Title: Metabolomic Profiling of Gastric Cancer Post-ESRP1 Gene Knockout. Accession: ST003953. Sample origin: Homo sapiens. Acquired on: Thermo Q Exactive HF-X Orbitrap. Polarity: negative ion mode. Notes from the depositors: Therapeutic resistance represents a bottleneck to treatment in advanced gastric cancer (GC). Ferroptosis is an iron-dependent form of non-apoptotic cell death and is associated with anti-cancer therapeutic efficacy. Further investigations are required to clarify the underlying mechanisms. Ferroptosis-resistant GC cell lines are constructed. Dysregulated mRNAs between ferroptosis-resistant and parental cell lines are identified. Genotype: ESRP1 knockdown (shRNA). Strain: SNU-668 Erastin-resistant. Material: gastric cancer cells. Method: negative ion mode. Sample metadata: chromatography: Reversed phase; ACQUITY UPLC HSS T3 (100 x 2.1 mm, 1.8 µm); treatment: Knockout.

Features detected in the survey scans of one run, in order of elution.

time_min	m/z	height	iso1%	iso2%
0.65	426.0215	3.5e6	13	-
0.65	182.9465	8.5e5	-	-
0.65	138.9200	4.4e5	-	-
0.66	448.0030	4.3e5	-	-
0.66	196.8942	3.6e5	-	-
0.67	644.0293	9.7e5	-	-
0.67	604.0691	5.8e5	-	-
0.67	382.9835	3.7e5	-	-
0.67	603.0022	3.5e5	-	-
0.67	140.9172	3.3e5	-	-
0.67	282.9159	3.2e5	-	-
0.67	380.9867	1.4e6	-	-
0.67	224.9568	1.3e6	-	-
0.67	421.0053	7.5e5	-	-
0.67	258.9966	5.5e5	-	-
0.67	396.9604	4.0e5	-	-
0.67	435.0416	3.8e5	-	-
0.68	155.0089	7.6e5	-	-
0.68	208.9735	7.5e5	-	-
0.68	542.0686	3.4e5	-	-
0.68	306.0867	2.8e5	-	-
0.69	237.0018	1.1e6	-	-
0.69	186.9951	3.0e5	-	-
0.70	89.0174	1.6e6	-	-
0.70	244.9471	5.7e5	-	-
0.70	178.9197	3.8e5	-	-
0.70	148.9667	3.7e5	-	-
0.71	613.1385	1.0e6	-	-
0.71	146.9696	8.2e5	-	-
0.71	442.0164	7.3e5	-	-
0.71	616.9816	5.3e5	-	-
0.71	125.8722	3.3e5	-	-
0.71	246.9443	3.0e5	-	-
0.71	213.8887	1.6e6	-	-
0.71	215.8859	1.3e6	-	-
0.71	157.8621	1.1e6	-	-
0.71	742.0672	1.0e6	-	-
0.71	192.9754	9.1e5	-	-
0.71	620.0189	6.8e5	-	-
0.72	238.9991	4.8e5	-	-
0.72	122.8931	4.7e5	-	-
0.72	638.9638	4.3e5	-	-
0.72	194.9726	4.1e5	-	-
0.72	188.9489	3.1e5	-	-
0.72	231.0981	3.1e5	-	-
0.73	322.0442	2.6e6	-	-
0.73	601.0085	1.5e6	17	-
0.73	588.0741	3.3e5	-	-
0.74	404.0136	1.4e6	-	-
0.74	159.8592	7.4e5	-	-
0.74	466.0135	5.1e5	-	-
0.74	444.0321	4.8e5	-	-
0.74	313.0516	2.9e5	-	-
0.75	347.0397	1.9e6	-	-
0.75	384.0323	1.3e6	-	-
0.75	400.0059	5.1e5	-	-
0.75	482.0086	4.9e5	-	-
0.75	299.0022	4.3e5	-	-
0.75	293.0448	3.8e5	-	-
0.75	179.0554	3.0e6	-	-
0.75	99.9247	1.6e6	-	-
0.75	71.0127	1.1e6	-	-
0.75	420.0088	9.1e5	-	-
0.75	291.0570	7.8e5	-	-
0.75	231.9990	6.4e5	-	-
0.75	404.0531	5.8e5	-	-
0.75	90.0108	4.6e5	-	-
0.75	293.9995	4.5e5	-	-
0.75	261.0727	3.4e5	-	-
0.76	243.9678	3.5e6	15	-
0.76	217.0115	2.4e6	-	-
0.76	344.0320	2.2e6	-	-
0.76	448.0172	5.4e5	-	-
0.76	231.9672	4.5e5	-	-
0.76	315.9812	4.0e5	-	-
0.76	241.9733	3.0e5	-	-
0.76	233.9961	2.9e5	-	-
0.77	162.9562	3.2e6	-	-
0.77	386.0166	1.3e6	-	-
0.77	247.0308	6.8e5	-	-
0.77	115.0198	5.6e5	-	-
0.77	171.9462	5.4e5	-	-
0.77	622.9901	5.0e5	-	-
0.77	463.9909	4.6e5	-	-
0.77	346.0291	4.3e5	-	-
0.77	320.9967	3.2e5	-	-
0.77	288.0658	2.9e5	-	-
0.78	148.0429	3.0e6	-	-
0.78	164.9530	1.1e6	-	-
0.78	225.0623	1.0e6	-	-
0.78	253.9815	3.1e5	-	-
0.78	364.0353	3.0e5	-	-
0.79	401.9903	7.5e5	-	-
0.79	152.8828	7.1e5	-	-
0.79	426.0353	6.5e5	-	-
0.79	172.9850	5.3e5	-	-
0.79	363.0345	5.8e5	-	-
0.80	157.0110	3.1e6	-	-
0.81	117.9276	7.3e5	-	-
0.83	80.9738	3.6e6	-	-
